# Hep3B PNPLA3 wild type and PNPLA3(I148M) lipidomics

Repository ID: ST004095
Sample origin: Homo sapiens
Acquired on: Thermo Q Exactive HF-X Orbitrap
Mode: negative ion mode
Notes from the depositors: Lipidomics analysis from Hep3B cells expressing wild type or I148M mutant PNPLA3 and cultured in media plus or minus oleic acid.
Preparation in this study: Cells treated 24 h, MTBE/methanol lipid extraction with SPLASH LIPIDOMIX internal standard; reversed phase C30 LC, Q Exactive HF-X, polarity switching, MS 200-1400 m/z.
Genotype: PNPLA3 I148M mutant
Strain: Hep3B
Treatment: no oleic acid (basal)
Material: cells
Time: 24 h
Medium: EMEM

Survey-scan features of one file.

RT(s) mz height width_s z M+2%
166 1007.6887 5.7e4 6 - -
167 546.2813 1.5e5 7 1 -
167 553.3248 1.4e5 5 1 -
167 384.9352 9.6e4 20 - -
168 638.3676 4.6e4 14 - -
168 608.2511 3.9e4 7 - -
169 491.2624 2.2e5 13 - -
169 300.0965 1.9e5 256 - -
169 297.0592 4.3e4 11 - -
171 423.2754 9.7e4 13 1 -
171 413.2465 5.1e4 10 - -
176 480.3106 5.1e4 11 - -
177 681.2968 4.4e4 8 1 -
178 301.2172 4.4e4 11 - -
178 555.1548 4.2e4 13 - -
179 592.3623 4.0e4 23 1 -
180 467.2626 4.3e4 13 1 -
181 524.3358 1.3e5 13 1 -
186 436.2833 1.2e5 7 1 -
187 599.3205 2.6e5 6 1 9
189 526.3517 1.4e5 13 1 -
189 511.3042 8.7e4 7 1 -
192 438.2992 6.0e4 7 1 -
195 271.2280 1.4e5 8 1 -
195 494.3254 5.5e4 12 1 -
195 537.3201 4.1e4 8 1 -
195 365.2368 3.9e4 7 - -
196 466.2938 3.2e5 8 1 5
196 462.2990 4.2e4 9 1 -
200 580.3622 8.3e4 13 1 -
201 552.3674 4.6e4 13 - -
203 492.3098 1.0e5 8 1 -
208 297.2435 5.4e4 14 1 -
208 327.1270 4.8e4 11 - -
209 327.2330 2.5e5 11 1 -
218 555.1549 6.5e4 7 1 14
220 353.1427 8.6e4 11 1 -
220 368.9615 5.0e4 31 - -
221 384.9353 1.6e5 34 - -
221 253.2171 9.0e4 8 1 -
228 303.2330 1.7e5 12 1 -
229 694.4304 1.7e5 26 - -
230 514.8931 4.0e4 51 - -
231 443.2625 7.8e4 15 1 -
231 375.2753 5.8e4 6 - -
234 695.4339 8.0e4 17 - -
235 269.2122 4.1e4 24 - -
237 720.4455 7.4e4 16 - -
237 834.2943 5.1e4 5 - -
237 840.3120 4.7e4 8 - -
237 407.1684 4.4e4 16 - -
238 698.3199 7.9e4 11 - -
238 568.1054 5.6e4 5 - -
239 704.3371 1.5e5 10 1 -
239 555.1547 7.4e4 5 - -
240 299.9190 9.6e4 17 - -
240 344.9790 5.3e4 15 - -
240 271.2279 4.9e4 14 - -
241 214.3820 1.2e5 12 - -
241 1091.7256 9.9e4 7 1 -
241 772.3243 6.3e4 14 - -
241 568.1188 6.1e4 10 2 -
241 564.4349 4.7e4 13 - -
241 302.8281 4.6e4 16 - -
241 329.2484 4.3e4 5 - -
241 469.2781 2.8e5 15 1 -
241 207.0883 7.1e4 14 - -
241 242.1760 4.1e4 20 - -
242 212.9788 3.5e5 32 - -
242 1003.6747 1.2e5 7 1 -
242 961.6275 8.1e4 5 - -
242 264.9343 6.1e4 11 - -
242 313.2384 4.8e4 18 - -
242 387.1029 4.4e4 21 - -
242 280.9830 4.4e4 16 - -
243 232.9863 2.8e5 23 - -
243 401.2906 2.0e5 10 - -
243 271.0160 1.7e5 41 - -
243 283.2641 1.3e5 9 - -
243 616.2845 9.9e4 7 - -
243 610.2674 9.7e4 7 - -
243 429.2830 4.8e4 6 - -
243 534.3565 4.7e4 11 - -
244 684.2715 6.6e4 7 - -
244 678.2551 4.5e4 6 - -
244 283.1915 4.3e4 6 - -
246 348.9541 6.2e4 35 - -
250 828.4058 4.6e4 16 - -
271 582.3780 7.4e4 15 1 -
276 494.3255 4.1e4 10 1 -
281 552.3674 7.6e4 17 1 -
288 464.3146 2.5e5 9 1 -
295 554.3829 8.7e4 16 1 -
296 582.3779 1.7e5 14 1 -
296 299.2592 8.1e4 8 1 -
296 222.8779 5.2e4 81 - -
297 466.3305 6.1e4 10 1 -
301 494.3255 9.2e4 8 1 -
311 635.4168 9.2e4 11 1 -
311 348.9541 4.4e4 13 - -
312 400.1558 6.3e4 13 - -
318 355.1584 1.6e5 14 1 -
318 239.0923 5.0e4 18 - -
319 255.2328 2.9e5 6 1 -
319 371.1532 1.2e5 6 1 -
319 368.9616 7.9e4 24 - -
319 214.3784 7.7e4 17 - -
319 409.3113 7.1e4 17 - -
319 333.0954 5.0e4 17 - -
319 229.1443 4.2e4 11 - -
320 481.3325 1.2e5 16 - -
320 743.5951 1.1e5 17 - -
320 301.2383 4.6e4 6 - -
321 520.9103 8.9e4 22 - -
321 210.8837 5.6e4 25 - -
321 430.9293 4.9e4 16 - -
321 236.1052 4.1e4 22 - -
321 249.9636 2.1e5 24 - -
321 280.9829 4.3e4 18 - -
321 400.9092 4.3e4 18 - -
322 715.6133 1.0e5 18 - -
322 300.9751 6.7e4 23 - -
323 763.6042 3.5e5 25 - -
323 426.1715 1.1e5 13 1 -
323 816.6076 1.0e5 21 - -
323 812.5862 9.8e4 25 - -
323 791.6138 4.9e4 11 1 -
323 474.2862 4.0e4 16 - -
324 736.5855 1.4e5 24 - -
324 310.9311 1.4e5 18 - -
324 207.0883 8.0e4 24 - -
324 829.5929 5.4e4 17 1 -
324 288.9367 5.2e4 17 - -
324 274.9770 4.3e4 11 - -
325 304.9140 8.1e4 24 - -
325 766.6217 5.4e4 16 1 -
325 212.8814 4.1e4 22 - -
326 397.1687 2.3e5 12 1 -
326 271.0160 2.1e5 28 - -
326 742.6322 2.0e5 22 - -
326 811.5825 1.7e5 25 - -
326 840.6221 1.4e5 19 - -
326 446.9058 1.4e5 18 - -
326 473.2825 1.3e5 16 - -
326 514.8930 1.2e5 19 - -
326 452.9228 1.0e5 20 - -
326 440.8888 6.1e4 20 - -
326 492.8998 4.5e4 7 - -
327 381.1740 2.6e5 13 1 -
327 293.1759 2.3e5 17 1 -
327 327.2541 1.8e5 12 1 -
327 242.9434 1.4e5 26 - -
327 737.5810 1.4e5 21 1 -
327 294.9502 1.2e5 20 - -
327 764.6072 9.9e4 26 1 -
327 582.8806 9.4e4 17 - -
327 214.3814 7.6e4 13 - -
327 221.1544 7.1e4 18 - -
327 563.5047 6.2e4 9 1 -
327 482.3356 5.8e4 15 - -
327 760.5863 5.6e4 22 - -
327 759.5913 5.5e4 19 - -
327 362.9418 5.1e4 23 - -
327 581.1379 4.5e4 16 - -
327 650.8684 4.3e4 18 - -
327 644.8513 4.0e4 23 - -
327 394.8918 3.9e4 15 - -
327 560.8868 3.9e4 19 - -
328 735.5822 2.7e5 25 - -
328 232.9864 2.1e5 26 - -
328 378.9184 1.5e5 20 - -
328 349.2361 6.6e4 9 - -
328 744.5988 6.6e4 16 - -
328 533.1437 5.3e4 12 - -
328 857.5708 4.3e4 19 - -
329 839.6191 2.3e5 21 - -
329 316.9478 1.9e5 19 - -
329 357.2801 1.8e5 8 1 -
329 264.9344 1.1e5 21 - -
329 743.6357 9.2e4 25 1 -
329 508.8761 7.4e4 17 - -
329 841.6237 6.4e4 19 - -
329 550.8641 5.7e4 18 - -
329 588.8980 5.4e4 18 - -
329 637.4329 5.1e4 6 - -
329 242.9946 5.0e4 7 - -
329 534.8877 4.6e4 11 - -
329 407.1689 4.3e4 23 - -
330 758.5881 6.8e4 26 - -
330 618.8517 6.4e4 9 - -
330 576.8636 4.8e4 23 - -
330 372.9015 4.8e4 20 - -
330 250.9646 4.8e4 18 - -
330 315.2540 4.7e4 19 - -
330 498.9179 4.4e4 17 - -
330 716.6166 4.2e4 17 - -
330 717.6120 3.9e4 18 - -
331 299.9190 5.9e4 20 - -
331 344.9791 4.9e4 26 - -
331 226.9655 4.1e4 19 - -
